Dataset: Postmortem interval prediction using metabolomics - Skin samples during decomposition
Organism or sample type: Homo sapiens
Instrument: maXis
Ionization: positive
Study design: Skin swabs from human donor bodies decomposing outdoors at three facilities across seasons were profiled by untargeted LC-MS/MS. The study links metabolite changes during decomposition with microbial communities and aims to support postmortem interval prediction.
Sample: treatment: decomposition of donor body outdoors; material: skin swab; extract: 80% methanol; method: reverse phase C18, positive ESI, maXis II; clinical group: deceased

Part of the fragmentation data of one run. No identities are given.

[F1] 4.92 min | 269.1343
strong (>30%): 91.0594 121.1037 139.0827 141.0907 180.1767 181.1216 189.0433 210.1410 214.9770 223.2164 229.2090 251.2036 252.1839 267.1482
medium (5-30%): 211.0743

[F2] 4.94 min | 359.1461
strong (>30%): 163.0790 359.1426
medium (5-30%): 105.0227 133.0701 156.9023 157.0503 164.0745 167.0717 177.0078 193.1194 235.1112 238.1359 263.0846 275.1331 279.2317 289.2772 293.2095 294.2691 303.1404 323.2122 357.2509 357.3004

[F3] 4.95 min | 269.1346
strong (>30%): 269.1384
medium (5-30%): 95.0849 99.0829 107.0701 141.0947 171.1181 177.1226 181.1272 191.1257 205.1901 211.0910 215.0200 229.1709 238.9839 245.0779 247.2285 251.1859 267.1098 267.1599
weak (<5%): 227.1668

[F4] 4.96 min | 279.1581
strong (>30%): 279.1599
medium (5-30%): 95.0849 181.1452 195.0609 195.1087 199.0420 211.1668 218.0956 219.1684 221.1454 222.1312 233.1356 236.1326 241.0370 243.1750 245.2153 248.1321 259.2078 260.1835 261.1792 263.2359 277.1927

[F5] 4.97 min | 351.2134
strong (>30%): 113.1285 202.0183 227.0835 277.0579 349.1578 349.2087
medium (5-30%): 119.0422 123.0337 193.8574 235.1223 241.2097 247.1210 261.1828 285.1542 333.1877 333.2922 334.2602 335.2159 349.2950

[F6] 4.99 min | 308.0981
strong (>30%): 291.1956 308.0945
medium (5-30%): 159.1160 175.0907 188.1182 191.0763 234.1539 270.0353 291.2343 292.1903
weak (<5%): 271.1568 289.1791

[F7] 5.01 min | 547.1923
strong (>30%): 337.1042
medium (5-30%): 233.0773 261.1084 307.0851 338.0619 338.1078 545.3358
weak (<5%): 234.0711 308.0946 337.0504 495.2841 527.2831 529.3392

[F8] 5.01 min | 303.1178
strong (>30%): 303.1167
medium (5-30%): 179.1718 193.0135 247.1004 265.1754 267.2294 301.1169
weak (<5%): 258.1513 289.1279

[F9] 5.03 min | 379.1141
strong (>30%): 113.0508 114.1019 150.0645 160.1211 177.0875 185.0777 187.0328 234.1145 235.1322 239.1001 245.0698 245.0862 251.1233 253.0654 265.1517 267.0692 273.1754 304.1975 321.2083 362.9759 377.1756 377.2358

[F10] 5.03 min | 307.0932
strong (>30%): 163.0615 188.1120 191.1065 269.2693 286.0779 289.1807 296.9443 305.1481 305.2820
medium (5-30%): 181.0753 239.1612

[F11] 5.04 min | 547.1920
strong (>30%): 337.1071
medium (5-30%): 233.0787 261.1138 338.1059 339.1078 388.2383
weak (<5%): 121.0651 125.0946 217.0900 237.1277 335.2179 336.9910 369.2330 387.2404 531.3326 545.2344 545.3079

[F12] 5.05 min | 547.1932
strong (>30%): 337.1054
medium (5-30%): 233.0818 261.1029 337.0483 338.0549 338.1097
weak (<5%): 127.0751 207.1056 209.0727 233.1344 267.1870 293.1646 339.1098 349.1913 359.2537 369.2345 387.2563 545.3059 545.3560

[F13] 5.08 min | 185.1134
strong (>30%): 185.1127
medium (5-30%): 95.0861 112.3375 168.1457

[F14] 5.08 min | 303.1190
strong (>30%): 303.1191
medium (5-30%): 95.0763 110.1013 139.1165 149.0682 185.0461 195.1395 197.1538 199.0180 230.1277 233.0632 233.1004 241.1532 263.1371 269.9846 284.2110 286.9403 287.1854 301.1435
weak (<5%): 256.2632

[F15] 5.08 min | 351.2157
strong (>30%): 81.0391 99.0445 149.0564 185.1081 265.1335 275.1360 315.1573 349.1827
medium (5-30%): 121.0659 121.0926 127.0791 152.0665 171.0960 191.0953 209.0915 211.1201 233.1542 247.0779 291.2151 315.2060 329.1278 331.1860

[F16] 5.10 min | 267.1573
strong (>30%): 150.1328 167.0959 167.1187 190.0344 191.1758 205.1919 207.1357 209.0898 224.1973 249.1520 251.1542 265.1885 265.2368

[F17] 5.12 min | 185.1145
strong (>30%): 185.1128
medium (5-30%): 85.1048 125.0530 127.1507 141.0920 163.1152 177.9477

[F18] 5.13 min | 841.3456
strong (>30%): 841.3452
medium (5-30%): 221.1263 235.1454 279.1782 311.1240 339.1969 481.2116 601.2629 661.2760 721.2981 781.2599 781.3230 782.3290
weak (<5%): 107.0876 167.0938 236.1510 263.1715 311.0941 312.1122 541.2413 577.2656 777.0924

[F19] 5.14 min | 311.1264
strong (>30%): 311.1288
medium (5-30%): 113.0954 121.0931 142.9241 142.9404 149.0581 151.1372 155.1011 167.1053 213.0473 229.2008 251.1973 253.9869 263.1884 263.7163 277.2154 291.1694 291.1892 292.1793 293.1872 295.2242 309.1892

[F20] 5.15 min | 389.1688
strong (>30%): 359.1452 389.1704
medium (5-30%): 107.0796 109.1010 154.9311 171.1047 174.9682 190.9539 233.0600 245.2365 261.1082 262.1358 267.0420 273.1071 297.2217 313.0659 341.0415 355.2860 355.3096 356.0135 382.1564 387.1712

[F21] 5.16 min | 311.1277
strong (>30%): 311.1250
medium (5-30%): 91.0498 113.0836 131.0884 137.0934 142.9368 152.1093 177.0913 185.0970 187.1327 199.0583 209.1542 217.1610 229.1832 259.1751 291.1986 294.2141 295.2178 309.0326 309.1474 309.1722 309.2105

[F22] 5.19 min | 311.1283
strong (>30%): 291.1946 311.1265
medium (5-30%): 107.0461 121.0648 137.1149 142.9395 165.0932 181.1160 189.1198 193.1263 197.1047 233.0671 255.1288 277.2136 287.0749 292.1997 293.2083 295.2242 309.1555 309.2119
weak (<5%): 113.0933 178.1005

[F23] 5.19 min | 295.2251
strong (>30%): 277.1736 279.2334
medium (5-30%): 125.0664 137.9859 147.1221 163.1166 163.1411 165.1297 167.0977 173.1130 177.0690 177.1679 189.1631 211.1702 231.2020 261.2290 274.0986 275.1682 276.1845 278.2143 279.2011 293.2054

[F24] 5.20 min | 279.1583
strong (>30%): 109.0837 138.0728 178.0679 201.0106 205.1096 221.1300 233.1348 234.2368 235.1785 261.2180 263.2349 277.1795 277.2115
medium (5-30%): 111.1159

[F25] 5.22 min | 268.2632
strong (>30%): 223.2069 268.2667
medium (5-30%): 83.0268 98.0624 111.0854 165.0862 191.1736 203.1264 211.0532 213.0651 215.0151 252.1979

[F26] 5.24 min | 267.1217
strong (>30%): 239.1287 267.1237
medium (5-30%): 135.1049 154.1095 162.8737 178.9948 193.1341 217.0789 223.1979 252.2629 257.0539 263.0512 263.8488 265.1041 265.1941

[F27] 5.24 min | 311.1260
strong (>30%): 277.2101 291.1959 295.2221 311.1246
medium (5-30%): 101.0871 119.0656 121.1043 131.0813 133.1041 135.1191 141.0474 142.9377 166.0974 209.1411 249.1906 255.1962 265.1519 275.1745 276.2107 295.1419 303.1578 309.1924

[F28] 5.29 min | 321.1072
strong (>30%): 321.1108
medium (5-30%): 105.0314 107.0912 147.1194 176.0816 200.1489 207.1411 220.1376 247.1483 248.1464 253.1445 253.2395 253.2587 261.1126 265.0993 266.2337 271.2899 289.0223 299.0674 313.2305 319.2719 319.3040

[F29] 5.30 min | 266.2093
strong (>30%): 266.2057
medium (5-30%): 167.1068 203.1762 249.1426 249.1962 250.1419

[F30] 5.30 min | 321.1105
strong (>30%): 151.1105 319.1905 319.3034 321.1104
medium (5-30%): 89.0252 118.0365 150.1228 179.1016 199.1101 217.1471 228.1332 245.1435 246.0340 258.1499 265.2731 267.0466 267.2213 281.0816 285.1925 301.1774 301.3054 319.1362

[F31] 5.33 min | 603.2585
strong (>30%): 261.1074 365.1343
medium (5-30%): 97.0902 142.9396 166.0253 227.1363 234.0815 260.0932 261.0851 262.1141 270.1655 289.1848 317.2258 318.2651 336.1524 337.1003 366.1257 367.2012 381.1339 385.2245 425.3198 461.2079

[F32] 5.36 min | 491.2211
strong (>30%): 81.0731 153.8813 160.9843 177.1101 221.1518 227.0623 227.1525 232.8948 261.1133 266.9503 271.1142 279.1143 333.6503 367.1640 371.0708 376.1188 387.0595 450.0740 452.1177 475.1350 489.2214 489.2779

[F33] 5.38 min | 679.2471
strong (>30%): 337.1043 365.1353
medium (5-30%): 338.1021 362.3313 366.1399 367.1390 367.1983
weak (<5%): 255.2202 326.2859 366.0726 677.4332

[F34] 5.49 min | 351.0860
strong (>30%): 133.0623 149.0599 349.1974 349.2233 351.0843
medium (5-30%): 105.0317 149.0052 163.0747 179.0914 207.1019 247.0850 251.1210 261.2086 289.1193 293.2175 295.1879 305.2289 311.1851 317.2101 332.1375 348.9458

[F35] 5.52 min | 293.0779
strong (>30%): 293.0789
medium (5-30%): 149.0582 277.2220
weak (<5%): 111.0851 151.0748 165.1182 177.1048 235.1510 245.2625 275.1751 275.1992 277.1790 291.1712 291.1951

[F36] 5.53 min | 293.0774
strong (>30%): 293.0766
medium (5-30%): 97.0959 149.0588 165.1259 177.1187 277.2178 285.1286 291.1311 291.1765
weak (<5%): 107.0872 149.8519 194.1187

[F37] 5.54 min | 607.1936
strong (>30%): 337.1052
medium (5-30%): 337.2233 338.1059 339.1071 339.2211 339.2551
weak (<5%): 123.0710 170.0702 338.0683 365.1383 605.3119

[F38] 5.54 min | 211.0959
strong (>30%): 105.0355 149.0574
medium (5-30%): 95.0660 149.0155 150.0345 150.0639 193.1271 193.1641 194.0959

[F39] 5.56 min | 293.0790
strong (>30%): 139.0769 149.0527 159.1238 163.1138 165.0166 183.0800 224.1731 235.1737 237.1129 241.1741 259.1982 274.1899 275.1487 275.1952 287.0894 287.1479 291.1529 291.1833
medium (5-30%): 107.1469 277.1991 291.2694

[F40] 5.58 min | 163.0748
strong (>30%): 105.0335 163.0714
medium (5-30%): 102.1004 106.0254 106.0372 107.0747 107.9523

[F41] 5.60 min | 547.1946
strong (>30%): 337.1020
medium (5-30%): 233.0795 338.1070 339.1170 545.3464
weak (<5%): 429.2654 545.1763

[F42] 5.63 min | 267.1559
strong (>30%): 267.1553
medium (5-30%): 97.1046 155.1094 173.1315 183.1004 215.1774 223.1204 243.0385 249.1523 249.2008 265.1349 265.2119
weak (<5%): 119.0847

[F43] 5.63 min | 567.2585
strong (>30%): 337.1025
medium (5-30%): 337.2353 338.1074

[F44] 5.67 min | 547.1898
strong (>30%): 337.1039
medium (5-30%): 233.0788 338.1078 545.3704
weak (<5%): 225.1347 234.0905 338.0613 339.1080

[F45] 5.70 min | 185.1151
strong (>30%): 185.1144
medium (5-30%): 109.0653 182.0133

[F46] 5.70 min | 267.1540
strong (>30%): 267.1563
medium (5-30%): 152.0522 155.1082 164.0661 179.1333 205.1832 215.1810 223.1571 225.1830 232.1807 250.1563 251.1945
weak (<5%): 91.0367 165.1147

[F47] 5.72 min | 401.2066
strong (>30%): 399.0699 399.1692 399.2939 399.3355
medium (5-30%): 105.0269 125.0901 149.0380 175.1479 179.0027 215.0190 243.1261 273.1748 289.0890 291.1661 297.0556 299.1725 323.2297 345.1202 345.1524 369.2881 399.1172 399.2318

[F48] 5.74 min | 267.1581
strong (>30%): 267.1559
medium (5-30%): 105.0316 129.0889 135.1045 155.0478 163.0757 169.0477 195.0958 205.1556 215.0266 221.1489 226.0656 230.2039 233.1411 249.0579 251.2000 265.1830 265.2524

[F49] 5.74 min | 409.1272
strong (>30%): 409.1288
medium (5-30%): 106.0074 135.0835 149.0592 161.1334 185.1036 209.1327 217.1955 245.0749 273.1906 291.1742 309.1307 339.1689 351.1151 371.1954 371.2431 385.2111 390.2147 393.3000 393.3284 395.1497 407.1151

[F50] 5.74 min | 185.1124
strong (>30%): 81.0676 156.9602 168.0995 169.0822
medium (5-30%): 181.1136

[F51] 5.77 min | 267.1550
strong (>30%): 267.1530
medium (5-30%): 96.0904 97.1034 125.1011 141.0949 155.0344 158.1021 198.0220 205.1874 213.1754 223.2103 233.1773 249.1235 249.2216
weak (<5%): 121.1013 248.1831 251.1891

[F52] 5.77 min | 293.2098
strong (>30%): 95.0325 115.1121 119.0840 125.0959 127.0580 133.1038 177.0948 179.1370 241.1802 273.0381 291.1954
medium (5-30%): 239.9110 277.0912 278.0847 291.3365

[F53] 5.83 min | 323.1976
strong (>30%): 137.0040 211.0723 267.1391
medium (5-30%): 99.0462 154.9955 156.9757 156.9942 193.0076 204.1484 211.0202 213.0565 213.9751 249.1063 263.2272 269.0760 269.1130 275.0065 287.1604 294.2272 305.2514 307.2655 321.2667

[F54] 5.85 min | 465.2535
strong (>30%): 385.2862
medium (5-30%): 92.0635 95.0850 151.1039 157.0491 163.1108 181.0799 223.1067 243.0256 273.1875 275.1709 280.0080 283.1770 294.2531 363.0481 386.2944 387.2979 388.2986 439.3093 459.1691 460.1503
weak (<5%): 263.1559

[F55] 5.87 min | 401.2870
strong (>30%): 401.2868
medium (5-30%): 296.2912 399.3048
weak (<5%): 103.0426 182.9917 227.1189 234.1567 251.1375 253.1886 295.2300 296.2318 297.0486 297.2898 298.2882 319.2869 371.1798 381.2172 382.1681 384.3102 387.2256 399.2551 399.3571

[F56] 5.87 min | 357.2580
strong (>30%): 357.2586
medium (5-30%): 179.1859 233.1664 332.3162 333.1927 355.2817
weak (<5%): 105.0386 163.0789 170.0953 188.0774 223.0603 243.1672 253.1458 265.2563 285.1744 319.2228 333.0224 337.2224 339.2513 355.1544 355.2297

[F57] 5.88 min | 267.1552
strong (>30%): 267.1591
medium (5-30%): 99.0847 139.0848 156.9920 167.1014 171.1212 186.1184 188.1222 191.1803 194.9473 205.1949 211.1008 215.0246 232.1638 249.2234 251.2008

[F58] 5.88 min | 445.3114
strong (>30%): 445.3106
medium (5-30%): 195.1203 363.3071
weak (<5%): 132.0841 133.0711 202.0054 220.9549 220.9747 233.0734 235.1268 245.1334 277.9977 333.0946 363.2038 363.2449 364.3179 401.1346 408.2885 419.1749 429.2315 443.2257 443.3582

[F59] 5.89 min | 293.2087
strong (>30%): 293.2073
medium (5-30%): 151.0737 165.0971 166.1297 173.1370 182.0124 182.0330 193.0920 193.1465 223.0584 231.2248 236.2127 238.0918 251.1403 253.1514 273.2125 277.2008 280.9870 291.1925 291.2493
weak (<5%): 202.1365 229.0179

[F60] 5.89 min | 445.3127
strong (>30%): 445.3120
medium (5-30%): 202.9549 363.3016
weak (<5%): 153.0811 173.1307 195.1129 213.0253 213.1125 220.9489 234.1471 235.1529 253.1564 259.2328 270.2011 295.2178 299.1767 311.1176 315.0782 333.0745 334.1034 365.1231 415.1603
